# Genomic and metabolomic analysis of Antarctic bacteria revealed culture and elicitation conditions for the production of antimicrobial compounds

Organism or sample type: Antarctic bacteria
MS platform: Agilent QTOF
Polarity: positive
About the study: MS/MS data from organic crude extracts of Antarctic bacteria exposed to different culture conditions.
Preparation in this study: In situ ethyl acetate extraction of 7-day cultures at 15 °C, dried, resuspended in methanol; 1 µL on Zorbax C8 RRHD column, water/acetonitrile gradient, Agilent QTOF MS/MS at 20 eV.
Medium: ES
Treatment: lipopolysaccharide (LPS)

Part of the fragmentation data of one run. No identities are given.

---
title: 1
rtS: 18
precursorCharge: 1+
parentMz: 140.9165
mzs: [56.965,60.960,95.921,113.900]
intensities: [100,20,55,31]

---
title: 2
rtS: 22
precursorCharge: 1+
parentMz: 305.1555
mzs: [82.052,84.959,91.057,95.919,112.919,118.977,141.069,148.951]
intensities: [68,60,77,100,61,25,82,20]

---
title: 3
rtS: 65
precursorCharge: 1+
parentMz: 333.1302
mzs: [55.933,58.064,65.036,77.038,92.048,93.053,102.033,104.045,105.030,120.045,125.083,128.050,129.045,130.037,147.054,171.976,175.054,212.073]
intensities: [14,13,14,27,83,19,60,14,13,26,18,14,30,23,100,20,14,25]

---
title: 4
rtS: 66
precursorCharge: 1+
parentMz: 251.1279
mzs: [51.018,52.024,54.038,55.008,55.047,65.031,70.950,77.030,78.029,79.045,91.043,104.043,105.059,115.039,116.049,118.059,128.049,133.882]
intensities: [70,14,26,19,12,84,16,100,19,43,34,14,36,38,12,10,15,13]

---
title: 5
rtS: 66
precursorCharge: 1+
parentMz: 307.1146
mzs: [54.978,64.962,77.032,77.988,91.044,92.893,117.046,118.966,119.038,129.050,136.004,152.991,154.054,217.050]
intensities: [15,5,100,13,11,29,35,12,19,17,29,29,45,50]

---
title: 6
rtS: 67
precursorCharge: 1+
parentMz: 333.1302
mzs: [56.044,91.043,92.038,104.033,115.042,116.049,119.021,121.033,121.056,134.042,141.053,143.057,144.065,147.037,158.081,170.081,173.060,237.071]
intensities: [90,46,82,44,32,52,78,45,50,76,64,39,100,67,80,40,57,45]

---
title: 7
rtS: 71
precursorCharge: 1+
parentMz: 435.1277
mzs: [53.032,57.031,66.033,105.058,106.063,122.011,135.065,169.004,175.039,210.073,214.027,229.983]
intensities: [100,13,26,28,56,61,27,17,22,36,29,37]

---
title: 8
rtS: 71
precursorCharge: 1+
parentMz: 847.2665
mzs: [159.034,169.014,187.030,214.024,229.031,238.043,253.030,254.032,255.043,271.037,272.044,281.023,400.044,417.068,418.072,419.076,435.073,436.078]
intensities: [83,24,19,8,100,9,88,14,13,90,18,22,34,76,20,15,27,10]

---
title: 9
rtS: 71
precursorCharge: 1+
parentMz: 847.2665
mzs: [159.033,169.014,185.010,187.026,213.004,229.033,238.043,253.029,254.036,255.045,271.040,281.024,389.076,399.069,400.048,417.070,418.075,435.079]
intensities: [39,10,10,8,6,100,7,43,12,19,68,9,16,12,18,71,13,25]

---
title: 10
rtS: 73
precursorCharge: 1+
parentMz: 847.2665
mzs: [159.032,185.009,211.020,229.033,230.033,238.043,253.030,254.028,255.041,271.039,272.042,281.019,372.049,389.079,400.047,417.068,418.072,435.074]
intensities: [32,18,11,80,13,13,60,31,18,100,16,19,15,25,15,49,35,17]

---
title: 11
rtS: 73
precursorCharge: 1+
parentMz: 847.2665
mzs: [159.037,160.038,185.006,229.035,253.028,254.031,255.048,271.039,272.038,281.021,358.062,372.062,389.079,390.074,400.045,417.070,418.069,435.076]
intensities: [50,14,16,91,78,9,33,100,16,19,11,12,40,16,23,50,23,29]

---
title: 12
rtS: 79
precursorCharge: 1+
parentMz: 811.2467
mzs: [159.051,169.039,211.047,212.035,212.046,229.058,230.065,235.055,237.061,253.057,254.057,254.072,255.066,271.069,272.071,273.068,399.106,499.987]
intensities: [11,13,24,4,5,100,11,4,6,45,5,5,5,98,10,7,4,5]

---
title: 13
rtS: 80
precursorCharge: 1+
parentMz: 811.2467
mzs: [159.050,169.036,185.037,211.046,212.051,229.058,230.061,235.044,236.052,237.055,250.121,253.058,254.057,265.043,271.070,272.015,272.069,525.114]
intensities: [34,13,3,13,9,100,6,5,5,7,3,41,8,4,78,3,10,5]

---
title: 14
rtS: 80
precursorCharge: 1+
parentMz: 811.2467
mzs: [144.073,159.033,169.017,211.024,212.028,229.034,230.034,253.029,254.029,255.033,271.037,272.039,273.054,399.066]
intensities: [4,23,11,30,5,95,7,43,5,3,100,7,3,4]

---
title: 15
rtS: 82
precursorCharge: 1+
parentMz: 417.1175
mzs: [55.047,56.044,65.031,68.959,81.060,108.067,117.057,127.043,129.054,131.064,132.040,133.035,133.051,135.065,160.059,161.009,161.036,176.095]
intensities: [100,26,13,42,21,29,12,20,21,18,12,17,19,12,15,22,16,22]

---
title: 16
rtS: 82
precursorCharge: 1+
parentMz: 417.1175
mzs: [55.048,57.027,68.041,70.949,71.040,72.950,79.044,105.054,108.071,116.045,117.022,120.031,122.043,127.036,130.061,136.060,160.060,174.068]
intensities: [100,9,17,9,10,9,14,10,19,13,10,13,9,11,9,26,9,11]

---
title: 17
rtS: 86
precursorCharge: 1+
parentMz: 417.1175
mzs: [55.011,60.980,75.973,105.054,107.058,112.027,119.073,145.056,145.085,173.047,184.993,207.020,215.096,348.747]
intensities: [100,11,5,42,26,22,35,44,27,29,39,19,43,13]

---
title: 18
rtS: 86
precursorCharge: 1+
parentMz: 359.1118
mzs: [54.028,65.032,75.014,77.029,89.029,90.024,92.041,103.042,104.037,105.055,120.032,130.017,140.030,142.030,145.025,158.041,167.046,185.048]
intensities: [100,88,40,95,63,41,43,57,45,47,45,34,50,36,46,62,32,47]

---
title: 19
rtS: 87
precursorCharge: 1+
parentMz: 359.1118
mzs: [65.030,72.073,77.029,90.024,92.015,92.039,102.021,102.034,103.042,104.038,116.038,129.029,130.015,130.050,141.035,141.049,145.028,158.040]
intensities: [20,26,98,27,29,100,30,23,59,20,61,38,33,84,27,24,25,31]

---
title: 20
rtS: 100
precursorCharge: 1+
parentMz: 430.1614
mzs: [53.032,55.011,56.043,57.027,58.059,59.061,68.041,81.024,82.028,84.035,86.049,96.033,107.001,109.016,137.008,138.010,178.064]
intensities: [8,5,10,8,33,3,2,38,4,7,4,4,13,21,100,7,2]

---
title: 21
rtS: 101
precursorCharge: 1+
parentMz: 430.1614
mzs: [53.017,54.995,56.026,57.010,58.041,59.024,81.000,82.004,101.029,106.967,107.971,108.982,136.967,137.968,138.970,141.042,191.982,245.789]
intensities: [9,18,22,15,36,5,52,7,5,18,7,22,100,16,4,4,4,4]

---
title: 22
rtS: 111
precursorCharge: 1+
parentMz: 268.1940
mzs: [51.017,65.032,66.038,77.028,80.041,91.044,92.036,107.048,115.042,117.044,118.051,128.044,129.053,139.039,166.045,167.053,168.060,169.067]
intensities: [16,16,28,34,32,32,11,35,19,22,59,18,12,13,23,100,76,11]

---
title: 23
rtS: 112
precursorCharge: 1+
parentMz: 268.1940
mzs: [51.017,65.031,66.040,77.030,80.039,91.031,91.043,93.047,107.048,117.045,118.052,128.046,156.064,166.049,167.054,168.061,182.075,183.071]
intensities: [14,18,22,62,20,13,27,29,14,22,54,15,15,20,100,48,15,16]

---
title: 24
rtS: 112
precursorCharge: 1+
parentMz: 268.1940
mzs: [65.030,66.039,77.029,80.042,91.044,92.039,104.037,107.051,115.041,117.043,118.053,128.047,129.056,139.038,154.047,166.046,167.054,168.061]
intensities: [19,28,31,36,45,21,19,15,21,26,64,15,16,30,15,28,59,100]

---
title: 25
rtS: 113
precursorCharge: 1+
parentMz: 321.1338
mzs: [55.047,65.032,67.046,71.040,77.030,79.044,81.069,91.043,92.040,103.044,105.056,115.040,116.045,121.049,128.049,129.055,153.051,158.051]
intensities: [13,28,13,14,100,25,11,35,13,26,14,22,13,16,23,41,16,11]

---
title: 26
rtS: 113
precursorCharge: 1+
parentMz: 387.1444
mzs: [66.036,67.045,77.030,79.046,80.046,91.044,92.046,94.061,103.046,105.057,106.061,107.038,115.041,122.058,131.070,138.045,147.026,159.062]
intensities: [8,6,21,45,8,34,17,10,10,100,10,14,7,6,14,10,7,8]

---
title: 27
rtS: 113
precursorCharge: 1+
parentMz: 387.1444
mzs: [51.016,65.030,71.037,77.029,78.031,79.045,91.043,95.039,103.041,104.047,105.057,107.071,115.041,116.050,123.029,137.043,143.026,144.040]
intensities: [17,17,16,67,9,50,31,13,20,17,100,14,28,9,23,13,11,24]

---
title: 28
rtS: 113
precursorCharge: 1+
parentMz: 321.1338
mzs: [52.018,65.030,71.039,77.029,79.043,89.027,91.044,93.040,99.030,102.033,103.041,115.040,116.047,129.057,131.034,144.036,153.050,157.047]
intensities: [20,22,19,55,70,32,100,21,31,17,29,43,41,43,23,25,19,36]

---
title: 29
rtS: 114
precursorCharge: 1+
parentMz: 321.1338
mzs: [51.016,53.034,55.011,69.026,77.029,78.036,79.045,91.044,94.064,103.043,105.055,107.038,115.042,116.047,128.047,129.057,145.051,158.055]
intensities: [37,42,57,40,100,28,89,100,32,49,59,38,96,54,96,37,27,38]

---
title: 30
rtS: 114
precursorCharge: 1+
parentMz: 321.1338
mzs: [55.048,65.029,69.025,71.041,77.029,91.044,92.048,95.064,103.041,104.048,113.032,115.037,116.044,117.056,127.037,128.047,131.032,143.031]
intensities: [16,26,16,20,36,100,23,16,20,25,28,24,33,20,39,64,28,15]

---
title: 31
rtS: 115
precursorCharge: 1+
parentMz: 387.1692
mzs: [52.023,65.030,77.030,78.033,79.045,80.049,91.044,103.043,105.058,105.100,106.063,129.053]
intensities: [2,3,45,2,53,6,10,25,100,3,6,2]

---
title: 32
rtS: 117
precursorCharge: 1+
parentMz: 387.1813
mzs: [65.031,69.028,77.030,78.034,79.046,80.050,91.043,93.060,103.043,104.045,105.058,106.061]
intensities: [4,3,63,4,44,3,9,4,25,3,100,14]

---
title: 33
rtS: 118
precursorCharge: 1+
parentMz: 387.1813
mzs: [51.017,53.033,77.030,79.046,80.048,91.045,92.047,103.043,104.046,105.058,106.059]
intensities: [2,2,49,42,3,4,3,13,2,100,3]

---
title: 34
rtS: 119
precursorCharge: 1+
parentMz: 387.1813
mzs: [53.032,65.030,77.030,78.033,79.046,91.043,103.043,104.044,105.058,106.061]
intensities: [3,4,53,7,40,4,17,3,100,8]

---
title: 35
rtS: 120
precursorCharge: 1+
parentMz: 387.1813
mzs: [53.049,65.050,77.052,79.068,80.073,91.069,103.072,104.077,105.088,106.091]
intensities: [2,2,57,39,2,4,17,3,100,7]

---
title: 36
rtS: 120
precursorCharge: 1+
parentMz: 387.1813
mzs: [51.030,77.053,78.056,79.068,80.071,91.071,103.073,104.079,105.089,106.091,141.095]
intensities: [3,54,4,59,7,11,22,2,100,9,2]

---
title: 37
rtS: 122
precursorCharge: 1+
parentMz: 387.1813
mzs: [53.033,65.031,77.029,78.032,79.045,80.049,91.044,103.043,104.044,105.058,106.061,107.060]
intensities: [4,2,31,3,28,3,9,19,2,100,6,2]

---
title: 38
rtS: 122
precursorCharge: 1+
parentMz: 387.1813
mzs: [65.030,77.031,78.033,79.046,80.050,91.043,103.043,105.059,106.062]
intensities: [8,49,5,38,3,4,15,100,4]

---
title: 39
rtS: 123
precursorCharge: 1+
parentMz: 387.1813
mzs: [66.038,77.030,78.036,79.046,80.048,91.043,103.042,105.058,106.062]
intensities: [3,44,3,31,3,6,20,100,6]

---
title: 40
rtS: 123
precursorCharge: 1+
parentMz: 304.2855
mzs: [53.031,55.047,56.044,57.064,58.062,71.078,74.053,88.065,98.087,181.070]
intensities: [7,20,34,100,8,16,26,48,5,3]

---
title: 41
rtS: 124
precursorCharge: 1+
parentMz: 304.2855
mzs: [55.049,56.042,56.960,57.064,58.057,60.036,70.057,71.080,88.066,172.092]
intensities: [30,100,6,80,20,14,24,15,85,3]

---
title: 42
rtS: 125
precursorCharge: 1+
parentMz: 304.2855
mzs: [55.047,56.044,58.059,71.077,74.052,75.055,88.069,91.043,105.058,152.031,167.048]
intensities: [10,100,9,11,6,16,15,7,16,13,7]

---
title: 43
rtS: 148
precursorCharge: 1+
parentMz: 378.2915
mzs: [55.053,66.047,80.051,81.055,92.049,93.057,105.043,106.050,107.058,118.053,119.058,166.065,167.072,168.078,169.084,183.092,184.099,195.090]
intensities: [17,6,12,6,17,25,5,6,32,5,7,11,100,38,7,19,49,7]

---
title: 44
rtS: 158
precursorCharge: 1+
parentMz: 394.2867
mzs: [55.048,65.031,66.039,80.041,92.038,93.047,94.050,106.042,107.048,108.057,118.039,120.066,134.032,166.046,167.053,168.059,183.070,184.078]
intensities: [81,13,23,13,34,93,16,13,100,16,10,43,26,19,28,17,73,77]

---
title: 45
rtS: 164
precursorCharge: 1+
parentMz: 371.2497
mzs: [115.054,157.088,158.095,182.099,184.112,198.128,324.160,325.169,326.174,339.186,340.189,341.193]
intensities: [3,11,4,4,10,3,4,7,3,100,28,4]

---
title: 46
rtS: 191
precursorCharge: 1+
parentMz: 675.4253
mzs: [69.034,78.046,83.089,93.070,105.071,107.085,109.026,119.084,121.062,132.076,134.093,135.082,144.079,147.080,174.126,175.133,224.139]
intensities: [100,23,19,20,33,9,11,24,68,19,18,23,14,16,86,38,37]
